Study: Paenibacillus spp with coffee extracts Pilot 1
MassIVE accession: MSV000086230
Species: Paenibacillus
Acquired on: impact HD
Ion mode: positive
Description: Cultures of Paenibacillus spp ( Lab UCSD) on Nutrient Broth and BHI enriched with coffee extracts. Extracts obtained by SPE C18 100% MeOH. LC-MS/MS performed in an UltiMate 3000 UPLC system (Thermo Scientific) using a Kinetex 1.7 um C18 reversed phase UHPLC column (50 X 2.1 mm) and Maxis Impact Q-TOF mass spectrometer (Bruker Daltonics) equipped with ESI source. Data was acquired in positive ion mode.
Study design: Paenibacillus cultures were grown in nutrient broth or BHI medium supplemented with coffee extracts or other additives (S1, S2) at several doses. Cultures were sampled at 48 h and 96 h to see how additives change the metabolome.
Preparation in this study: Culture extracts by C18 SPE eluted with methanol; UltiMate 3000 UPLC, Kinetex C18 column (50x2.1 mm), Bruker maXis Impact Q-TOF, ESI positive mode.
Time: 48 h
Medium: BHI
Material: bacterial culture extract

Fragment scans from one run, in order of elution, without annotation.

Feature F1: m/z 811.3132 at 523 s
380.2356, 66 / 415.9339, 55 / 474.3133, 68 / 612.4100, 63 / 706.1472, 95 / 706.4870, 64 / 706.8220, 148 / 725.8334, 76 / 755.1847, 62 / 769.0152, 59 / 769.2609, 65 / 769.5081, 87 / 788.8824, 81 / 789.2040, 97 / 789.5425, 80 / 794.5302, 59 / 795.2768, 64 / 796.5526, 118 / 796.8035, 157 / 797.0530, 164 / 797.3036, 124 / 797.5543, 80 / 808.2256, 103 / 808.5476, 179 / 808.8826, 80 / 809.2923, 86 / 809.5452, 74 / 811.3136, 999

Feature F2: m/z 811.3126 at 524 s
670.4589, 47 / 706.1539, 69 / 706.4900, 90 / 706.8210, 74 / 725.4897, 60 / 725.8322, 47 / 726.1687, 51 / 755.1832, 52 / 755.5285, 41 / 769.0234, 57 / 769.7729, 40 / 788.8719, 46 / 789.2017, 73 / 794.5289, 41 / 795.0348, 67 / 796.5493, 126 / 796.8051, 197 / 797.0504, 177 / 797.3062, 95 / 797.5515, 67 / 807.5437, 43 / 808.2202, 64 / 808.5515, 83 / 808.8843, 103 / 809.2304, 49 / 809.2970, 45 / 809.5331, 44 / 811.3109, 999

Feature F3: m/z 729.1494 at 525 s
685.4382, 999 / 686.4421, 498 / 687.4464, 125 / 706.1505, 175 / 706.4850, 209 / 706.8192, 139 / 707.1531, 49 / 725.4971, 236 / 725.8318, 469 / 726.1674, 338 / 726.5014, 166 / 726.8355, 56

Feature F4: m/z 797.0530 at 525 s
396.9157, 62 / 435.2747, 55 / 467.3008, 80 / 706.1447, 166 / 706.4808, 106 / 707.1535, 78 / 725.5046, 107 / 725.8247, 80 / 726.1685, 98 / 726.4952, 63 / 740.1794, 120 / 740.5068, 194 / 740.8371, 55 / 744.1750, 61 / 744.8425, 68 / 758.2734, 56 / 758.5117, 73 / 782.3280, 60 / 784.0221, 66 / 793.5301, 72 / 793.9518, 58 / 794.1456, 65 / 794.5357, 147 / 794.7802, 392 / 795.0314, 288 / 795.2928, 164 / 795.5405, 106 / 797.0529, 999

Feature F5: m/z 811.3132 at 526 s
254.9666, 43 / 454.9627, 49 / 467.3044, 49 / 473.9697, 43 / 493.3244, 41 / 699.4807, 52 / 706.1397, 54 / 706.4825, 85 / 706.8195, 79 / 725.4929, 53 / 725.8314, 47 / 754.8475, 41 / 755.1827, 51 / 769.5196, 46 / 794.5397, 53 / 796.5498, 109 / 796.8039, 127 / 797.0539, 153 / 797.3001, 114 / 797.5480, 53 / 808.2150, 120 / 808.5562, 127 / 808.8878, 114 / 809.2271, 55 / 809.2953, 76 / 809.5532, 69 / 809.7899, 46 / 811.3114, 999

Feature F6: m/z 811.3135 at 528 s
532.0176, 55 / 554.3663, 45 / 583.3873, 49 / 706.4846, 56 / 706.8170, 68 / 725.4988, 114 / 725.8311, 99 / 726.1685, 62 / 726.5184, 57 / 755.1824, 56 / 769.2650, 58 / 769.5214, 90 / 789.5439, 82 / 789.8796, 49 / 794.7833, 78 / 795.0383, 77 / 796.5492, 95 / 796.8071, 201 / 797.0534, 188 / 797.3003, 129 / 807.8757, 49 / 808.2172, 140 / 808.5540, 215 / 808.8885, 123 / 809.2272, 64 / 809.3012, 87 / 809.5502, 73 / 811.3123, 999

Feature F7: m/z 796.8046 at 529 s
240.9526, 53 / 467.2932, 55 / 554.3641, 61 / 706.1466, 93 / 706.4793, 91 / 706.8140, 57 / 725.5095, 64 / 725.8330, 167 / 726.1646, 89 / 740.1710, 92 / 740.5072, 90 / 740.8377, 84 / 744.8491, 179 / 745.1807, 142 / 758.2552, 120 / 758.5150, 92 / 774.5338, 96 / 783.5262, 62 / 783.7812, 56 / 784.2830, 62 / 787.0443, 61 / 793.5372, 126 / 794.1342, 59 / 794.5317, 161 / 794.7818, 270 / 795.0338, 270 / 795.2825, 218 / 796.8017, 999

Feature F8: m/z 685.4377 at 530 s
685.4367, 999

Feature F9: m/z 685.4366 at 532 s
685.4367, 999

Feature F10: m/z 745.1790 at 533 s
88.0779, 39 / 186.9744, 29 / 240.9492, 29 / 703.4256, 37 / 706.4850, 30 / 721.7278, 35 / 724.8179, 64 / 725.1526, 29 / 725.4933, 867 / 725.8281, 724 / 726.1636, 399 / 726.4999, 162 / 726.8303, 30 / 741.5121, 43 / 741.8409, 30 / 743.5026, 40 / 745.1779, 999

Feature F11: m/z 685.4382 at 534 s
685.4379, 999

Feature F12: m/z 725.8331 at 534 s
685.4386, 981 / 686.4423, 488 / 687.4462, 101 / 706.1511, 54 / 706.4838, 41 / 725.8326, 999

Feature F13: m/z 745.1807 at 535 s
115.0433, 24 / 176.0424, 22 / 186.1019, 23 / 447.2828, 26 / 467.2974, 34 / 685.4399, 48 / 720.4712, 23 / 725.1535, 62 / 725.4979, 737 / 725.8332, 532 / 726.1646, 426 / 726.4981, 216 / 726.8365, 46 / 727.1761, 31 / 741.1713, 28 / 741.5032, 46 / 745.1794, 999

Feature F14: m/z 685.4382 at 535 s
519.2585, 5 / 661.7899, 6 / 685.4380, 999

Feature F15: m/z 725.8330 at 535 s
685.4381, 870 / 686.4419, 434 / 687.4465, 97 / 706.1517, 29 / 725.8315, 999

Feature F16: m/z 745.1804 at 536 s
725.1585, 39 / 725.4973, 747 / 725.8323, 769 / 726.1660, 401 / 726.4998, 175 / 726.8378, 58 / 741.5067, 30 / 745.1807, 999

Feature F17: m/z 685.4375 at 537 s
685.4370, 999

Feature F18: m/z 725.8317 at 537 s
685.4371, 779 / 686.4408, 402 / 687.4430, 89 / 725.8320, 999

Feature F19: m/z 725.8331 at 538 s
685.4381, 668 / 686.4410, 349 / 687.4451, 71 / 725.8326, 999

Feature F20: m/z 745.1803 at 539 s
175.1114, 18 / 725.4974, 582 / 725.8323, 552 / 726.1660, 352 / 726.5029, 162 / 726.8367, 75 / 727.1701, 22 / 745.1801, 999

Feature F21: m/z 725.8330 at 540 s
685.4376, 679 / 686.4412, 324 / 687.4443, 79 / 725.8323, 999

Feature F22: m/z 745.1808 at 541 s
409.2597, 18 / 685.4396, 31 / 725.4959, 548 / 725.8320, 572 / 726.1655, 324 / 726.5021, 154 / 726.8350, 84 / 727.1758, 18 / 745.1796, 999

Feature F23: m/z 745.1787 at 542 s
186.9748, 15 / 214.9442, 13 / 228.9657, 13 / 240.9482, 16 / 254.9654, 18 / 438.2791, 15 / 447.2866, 14 / 641.4308, 13 / 710.7241, 22 / 725.2363, 16 / 725.4960, 388 / 725.8306, 429 / 726.1678, 234 / 726.5002, 131 / 726.8330, 72 / 745.1781, 999

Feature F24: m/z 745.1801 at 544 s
175.1069, 13 / 214.9464, 14 / 240.9518, 14 / 254.9639, 13 / 725.1698, 15 / 725.4953, 425 / 725.8313, 408 / 726.1686, 210 / 726.4994, 131 / 726.8369, 42 / 727.1707, 14 / 745.1788, 999

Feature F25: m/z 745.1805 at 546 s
172.9534, 19 / 228.9621, 18 / 254.9640, 14 / 371.2358, 12 / 379.2274, 13 / 409.2587, 12 / 438.2875, 12 / 447.2872, 13 / 525.3470, 16 / 724.9789, 13 / 725.4952, 364 / 725.7313, 19 / 725.8302, 390 / 725.9913, 13 / 726.1666, 252 / 726.4982, 110 / 726.8324, 52 / 727.1777, 19 / 741.5021, 17 / 745.1795, 999

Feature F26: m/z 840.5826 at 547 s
687.4454, 72 / 725.8372, 79 / 726.1689, 59 / 796.5459, 71 / 796.7956, 94 / 797.0528, 115 / 797.2990, 66 / 797.5511, 61 / 798.2838, 77 / 798.7849, 69 / 811.3073, 100 / 811.5574, 85 / 820.5450, 57 / 820.7922, 73 / 822.0641, 72 / 822.3149, 71 / 822.5715, 118 / 825.5660, 104 / 825.8195, 150 / 826.0748, 125 / 826.3280, 78 / 836.8222, 70 / 837.0827, 114 / 837.3243, 94 / 837.5733, 121 / 837.9055, 96 / 838.5699, 65 / 840.5839, 999

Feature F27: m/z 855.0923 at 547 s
725.5001, 63 / 725.8291, 74 / 745.5058, 52 / 797.0483, 67 / 809.2845, 106 / 809.5397, 80 / 811.0612, 165 / 811.3096, 240 / 811.5624, 294 / 811.8112, 251 / 812.0614, 137 / 812.3138, 57 / 820.2924, 50 / 835.3091, 53 / 837.0856, 55 / 840.0746, 171 / 840.3328, 413 / 840.5827, 417 / 840.8360, 227 / 841.0728, 105 / 841.3359, 57 / 851.3224, 78 / 851.5508, 63 / 851.5974, 62 / 852.0852, 57 / 852.5762, 60 / 853.5918, 76 / 855.0922, 999

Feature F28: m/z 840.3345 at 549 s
493.3220, 79 / 686.4407, 87 / 796.5554, 127 / 796.8015, 162 / 797.0526, 170 / 797.3040, 144 / 809.2911, 72 / 809.5513, 74 / 811.0551, 83 / 822.0662, 80 / 822.3268, 75 / 822.5683, 109 / 822.8232, 81 / 823.5646, 70 / 825.5760, 72 / 825.8187, 137 / 826.0686, 155 / 826.3207, 145 / 836.5782, 72 / 836.8301, 137 / 837.0809, 140 / 837.3319, 119 / 837.4731, 84 / 837.5715, 156 / 837.9147, 125 / 838.2397, 77 / 838.5738, 92 / 840.3330, 999

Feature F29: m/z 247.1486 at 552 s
83.0220, 32 / 107.0260, 53 / 124.0559, 999 / 125.0584, 111 / 148.0591, 187 / 149.0623, 35 / 165.0885, 107

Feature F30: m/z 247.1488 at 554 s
107.0263, 93 / 124.0558, 999 / 125.0589, 95 / 148.0581, 283 / 165.0882, 114
